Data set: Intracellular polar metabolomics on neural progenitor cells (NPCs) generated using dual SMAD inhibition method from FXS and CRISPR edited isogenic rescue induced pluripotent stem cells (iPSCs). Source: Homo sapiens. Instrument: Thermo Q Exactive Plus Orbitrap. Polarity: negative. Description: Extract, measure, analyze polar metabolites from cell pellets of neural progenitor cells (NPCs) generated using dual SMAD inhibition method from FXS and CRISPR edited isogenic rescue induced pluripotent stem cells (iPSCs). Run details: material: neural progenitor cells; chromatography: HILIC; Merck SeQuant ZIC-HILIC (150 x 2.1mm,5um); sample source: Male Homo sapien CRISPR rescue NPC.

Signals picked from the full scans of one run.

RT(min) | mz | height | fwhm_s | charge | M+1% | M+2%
5.30 | 100.984 | 9.3e4 | 14 | - | - | -
5.30 | 236.953 | 7.9e4 | 5 | - | - | -
5.32 | 235.953 | 6.3e5 | 11 | - | - | -
5.32 | 95.013 | 1.1e5 | 64 | - | - | -
5.32 | 136.039 | 8.6e4 | 16 | - | - | -
5.35 | 322.069 | 3.6e5 | 10 | 1 | 11 | 7
5.35 | 136.998 | 1.0e5 | 21 | - | - | -
5.35 | 213.078 | 8.0e4 | 7 | - | - | -
5.35 | 567.012 | 7.8e4 | 4 | - | - | -
5.37 | 133.051 | 6.7e5 | 7 | - | - | -
5.37 | 489.035 | 4.9e5 | 4 | 1 | 24 | 13
5.37 | 209.948 | 3.2e5 | 7 | - | - | -
5.37 | 89.031 | 2.1e5 | 7 | - | - | -
5.37 | 137.023 | 1.1e5 | 18 | - | - | -
5.37 | 185.111 | 1.1e5 | 20 | - | - | -
5.37 | 119.043 | 8.0e4 | 7 | - | - | -
5.37 | 117.054 | 7.6e4 | 11 | - | - | -
5.39 | 121.028 | 1.8e5 | 26 | - | - | -
5.39 | 211.073 | 1.0e5 | 7 | - | - | -
5.39 | 338.043 | 1.0e5 | 7 | - | - | -
5.39 | 122.071 | 9.9e4 | 7 | - | - | -
5.39 | 177.041 | 7.8e4 | 7 | - | - | -
5.40 | 419.043 | 7.9e4 | 7 | - | - | -
5.42 | 79.954 | 3.3e5 | 6 | - | - | -
5.42 | 151.061 | 9.5e4 | 6 | - | - | -
5.42 | 549.014 | 7.7e4 | 6 | - | - | -
5.44 | 196.072 | 3.7e5 | 8 | - | - | -
5.46 | 95.979 | 8.0e5 | 8 | - | - | -
5.46 | 140.071 | 9.7e4 | 11 | - | - | -
5.49 | 579.208 | 2.5e5 | 3 | - | - | -
5.49 | 457.177 | 1.3e5 | 6 | - | - | -
5.52 | 456.186 | 5.0e5 | 15 | - | - | -
5.52 | 237.050 | 1.5e5 | 7 | - | - | -
5.53 | 133.051 | 4.6e5 | 7 | - | - | -
5.53 | 79.953 | 3.4e5 | 15 | - | - | -
5.54 | 266.089 | 3.8e5 | 17 | - | - | -
5.54 | 434.172 | 2.2e5 | 10 | - | - | -
5.54 | 238.107 | 2.1e5 | 6 | - | - | -
5.54 | 260.077 | 1.3e5 | 10 | - | - | -
5.56 | 173.082 | 2.4e5 | 8 | - | - | -
5.56 | 267.073 | 1.6e5 | 19 | - | - | -
5.56 | 241.091 | 1.5e5 | 16 | - | - | -
5.58 | 89.036 | 1.4e5 | 10 | - | - | -
5.61 | 240.084 | 2.3e5 | 8 | - | - | -
5.61 | 93.970 | 1.7e5 | 15 | - | - | -
5.61 | 137.023 | 1.7e5 | 7 | - | - | -
5.61 | 183.067 | 1.6e5 | 6 | - | - | -
5.61 | 951.391 | 1.5e5 | 6 | - | - | -
5.61 | 191.093 | 1.3e5 | 6 | - | - | -
5.63 | 136.051 | 5.6e5 | 8 | - | - | -
5.63 | 133.051 | 5.1e5 | 6 | - | - | -
5.63 | 448.180 | 5.0e5 | 24 | - | - | -
5.63 | 189.078 | 4.5e5 | 6 | - | - | -
5.63 | 213.089 | 4.2e5 | 4 | - | - | -
5.63 | 144.056 | 3.2e5 | 8 | - | - | -
5.63 | 202.073 | 3.0e5 | 10 | - | - | -
5.63 | 210.078 | 2.6e5 | 8 | - | - | -
5.63 | 138.066 | 2.3e5 | 8 | - | - | -
5.63 | 146.035 | 2.0e5 | 6 | - | - | -
5.63 | 193.065 | 1.9e5 | 7 | - | - | -
5.65 | 299.092 | 3.1e5 | 20 | - | - | -
5.65 | 97.180 | 1.9e5 | 15 | - | - | -
5.65 | 184.062 | 1.8e5 | 6 | - | - | -
5.65 | 238.877 | 1.1e5 | 7 | - | - | -
5.66 | 237.111 | 6.3e5 | 20 | - | - | -
5.68 | 240.098 | 4.0e5 | 18 | - | - | -
5.68 | 235.326 | 1.2e5 | 4 | - | - | -
5.68 | 237.056 | 5.1e5 | 7 | - | - | -
5.68 | 513.147 | 4.5e5 | 7 | - | - | -
5.68 | 275.048 | 1.4e5 | 20 | - | - | -
5.68 | 237.146 | 9.6e4 | 6 | - | - | -
5.70 | 133.050 | 3.5e5 | 6 | - | - | -
5.70 | 237.047 | 2.1e5 | 6 | - | - | -
5.70 | 157.086 | 1.1e5 | 6 | - | - | -
5.70 | 499.168 | 2.1e5 | 8 | - | - | -
5.70 | 251.070 | 1.6e5 | 7 | - | - | -
5.72 | 120.065 | 4.2e5 | 34 | - | - | -
5.72 | 227.201 | 2.0e5 | 109 | - | - | -
5.73 | 473.175 | 8.7e4 | 6 | - | - | -
5.75 | 96.976 | 7.7e5 | 8 | - | - | -
5.75 | 237.129 | 4.4e5 | 3 | - | - | -
5.75 | 164.071 | 1.4e5 | 30 | - | - | -
5.75 | 97.181 | 1.3e5 | 7 | - | - | -
5.75 | 166.050 | 9.5e4 | 37 | - | - | -
5.75 | 253.086 | 1.6e5 | 8 | - | - | -
5.75 | 252.100 | 1.2e5 | 7 | - | - | -
5.75 | 248.079 | 1.0e5 | 17 | - | - | -
5.75 | 241.217 | 8.9e4 | 72 | - | - | -
5.75 | 471.177 | 7.6e4 | 10 | - | - | -
5.77 | 198.078 | 5.1e5 | 23 | - | - | -
5.77 | 210.078 | 4.0e5 | 23 | - | - | -
5.77 | 213.089 | 3.9e5 | 24 | - | - | -
5.77 | 225.089 | 3.2e5 | 8 | - | - | -
5.77 | 228.089 | 2.5e5 | 4 | - | - | -
5.77 | 134.071 | 2.3e5 | 29 | - | - | -
5.77 | 255.100 | 2.2e5 | 6 | - | - | -
5.77 | 243.099 | 1.9e5 | 4 | - | - | -
5.77 | 229.084 | 1.9e5 | 6 | - | - | -
5.77 | 226.073 | 1.8e5 | 4 | - | - | -
5.77 | 182.046 | 1.7e5 | 6 | - | - | -
5.77 | 176.046 | 1.7e5 | 6 | - | - | -
5.77 | 171.138 | 1.7e5 | 100 | - | - | -
5.77 | 251.105 | 1.5e5 | 4 | - | - | -
5.77 | 241.085 | 1.4e5 | 8 | - | - | -
5.77 | 269.116 | 1.1e5 | 6 | - | - | -
5.77 | 267.100 | 1.0e5 | 7 | - | - | -
5.77 | 224.094 | 1.0e5 | 7 | - | - | -
5.77 | 143.070 | 8.5e4 | 7 | - | - | -
5.77 | 264.100 | 7.8e4 | 10 | - | - | -
5.77 | 227.104 | 9.0e4 | 8 | - | - | -
5.77 | 586.223 | 7.5e4 | 10 | - | - | -
5.79 | 121.040 | 8.4e5 | 56 | - | - | -
5.79 | 122.035 | 8.2e5 | 6 | - | - | -
5.79 | 159.067 | 8.1e5 | 6 | - | - | -
5.79 | 163.062 | 7.9e5 | 7 | - | - | -
5.79 | 133.051 | 7.7e5 | 6 | - | - | -
5.79 | 136.051 | 7.6e5 | 6 | - | - | -
5.79 | 124.050 | 7.6e5 | 6 | - | - | -
5.79 | 186.078 | 7.4e5 | 6 | - | - | -
5.79 | 82.040 | 7.0e5 | 6 | - | - | -
5.79 | 150.066 | 6.6e5 | 7 | - | - | -
5.79 | 147.067 | 6.4e5 | 23 | - | - | -
5.79 | 93.008 | 6.4e5 | 6 | - | - | -
5.79 | 80.964 | 6.4e5 | 7 | - | - | -
5.79 | 175.062 | 6.2e5 | 6 | - | - | -
5.79 | 93.033 | 5.5e5 | 31 | - | - | -
5.79 | 110.035 | 5.3e5 | 6 | - | - | -
5.79 | 149.046 | 5.3e5 | 6 | - | - | -
5.79 | 172.062 | 5.2e5 | 6 | - | - | -
5.79 | 144.056 | 5.1e5 | 21 | - | - | -
5.79 | 99.019 | 4.6e5 | 6 | - | - | -
5.79 | 162.066 | 4.6e5 | 7 | - | - | -
5.79 | 189.077 | 4.5e5 | 23 | - | - | -
5.79 | 95.024 | 4.4e5 | 6 | - | - | -
5.79 | 173.046 | 4.2e5 | 23 | - | - | -
5.79 | 114.018 | 4.2e5 | 21 | - | - | -
5.79 | 135.030 | 4.2e5 | 6 | - | - | -
5.79 | 202.073 | 4.0e5 | 6 | - | - | -
5.79 | 146.035 | 3.9e5 | 4 | - | - | -
5.79 | 146.071 | 3.9e5 | 23 | - | - | -
5.79 | 190.073 | 3.9e5 | 23 | - | - | -
5.79 | 100.039 | 3.8e5 | 51 | - | - | -
5.79 | 216.088 | 3.8e5 | 24 | - | - | -
5.79 | 133.040 | 3.8e5 | 6 | - | - | -
5.79 | 427.103 | 3.8e5 | 14 | 1 | 20 | -
5.79 | 187.062 | 3.6e5 | 36 | - | - | -
5.79 | 177.077 | 3.6e5 | 29 | - | - | -
5.79 | 138.066 | 3.3e5 | 4 | - | - | -
5.79 | 158.046 | 3.1e5 | 6 | - | - | -
5.79 | 108.055 | 3.0e5 | 6 | - | - | -
5.79 | 111.055 | 2.8e5 | 4 | - | - | -
5.79 | 184.062 | 2.6e5 | 34 | - | - | -
5.79 | 120.995 | 2.5e5 | 66 | - | - | -
5.79 | 160.062 | 2.5e5 | 4 | - | - | -
5.79 | 127.050 | 2.5e5 | 4 | - | - | -
5.79 | 96.055 | 2.4e5 | 4 | - | - | -
5.79 | 119.060 | 2.3e5 | 6 | - | - | -
5.79 | 164.046 | 2.3e5 | 6 | - | - | -
5.79 | 180.033 | 2.2e5 | 43 | - | - | -
5.79 | 123.019 | 2.0e5 | 21 | - | - | -
5.79 | 165.077 | 2.0e5 | 6 | - | - | -
5.79 | 135.067 | 1.8e5 | 6 | - | - | -
5.79 | 211.073 | 1.8e5 | 18 | - | - | -
5.79 | 138.030 | 1.7e5 | 4 | - | - | -
5.79 | 79.029 | 1.7e5 | 4 | - | - | -
5.79 | 203.057 | 1.5e5 | 6 | - | - | -
5.79 | 151.061 | 1.5e5 | 4 | - | - | -
5.79 | 142.040 | 1.5e5 | 23 | - | - | -
5.79 | 122.071 | 1.2e5 | 4 | - | - | -
5.79 | 185.046 | 1.2e5 | 8 | - | - | -
5.79 | 162.030 | 1.1e5 | 6 | - | - | -
5.79 | 223.073 | 1.1e5 | 17 | - | - | -
5.79 | 149.035 | 9.8e4 | 13 | - | - | -
5.79 | 136.039 | 9.6e4 | 49 | - | - | -
5.79 | 96.044 | 9.3e4 | 17 | - | - | -
5.79 | 166.017 | 8.3e4 | 7 | - | - | -
5.80 | 237.133 | 1.1e5 | 6 | - | - | -
5.82 | 113.023 | 8.2e5 | 78 | - | - | -
5.82 | 144.029 | 7.1e5 | 6 | - | - | -
5.82 | 169.051 | 1.6e5 | 20 | - | - | -
5.82 | 126.027 | 1.4e5 | 24 | - | - | -
5.82 | 95.011 | 1.1e5 | 49 | - | - | -
5.82 | 230.104 | 1.0e5 | 10 | - | - | -
5.82 | 382.129 | 9.9e4 | 7 | - | - | -
5.82 | 348.123 | 8.9e4 | 10 | - | - | -
5.82 | 154.086 | 7.5e4 | 7 | - | - | -
5.82 | 411.108 | 3.4e5 | 10 | 1 | 22 | -
5.82 | 237.053 | 2.9e5 | 4 | - | - | -
5.82 | 579.208 | 2.9e5 | 17 | - | - | -
5.82 | 425.172 | 2.0e5 | 7 | - | - | -
5.82 | 514.149 | 9.8e4 | 14 | - | - | -
5.82 | 515.143 | 8.1e4 | 13 | - | - | -
5.82 | 282.252 | 8.1e4 | 97 | - | - | -
5.82 | 411.156 | 7.4e4 | 10 | - | - | -
5.84 | 189.003 | 2.2e5 | 16 | - | - | -
5.84 | 437.171 | 1.8e5 | 9 | 1 | 22 | -
5.84 | 94.992 | 1.5e5 | 20 | - | - | -
5.84 | 337.017 | 7.9e4 | 8 | - | - | -
5.84 | 208.028 | 7.4e4 | 6 | - | - | -
5.86 | 187.072 | 4.2e5 | 17 | - | - | -
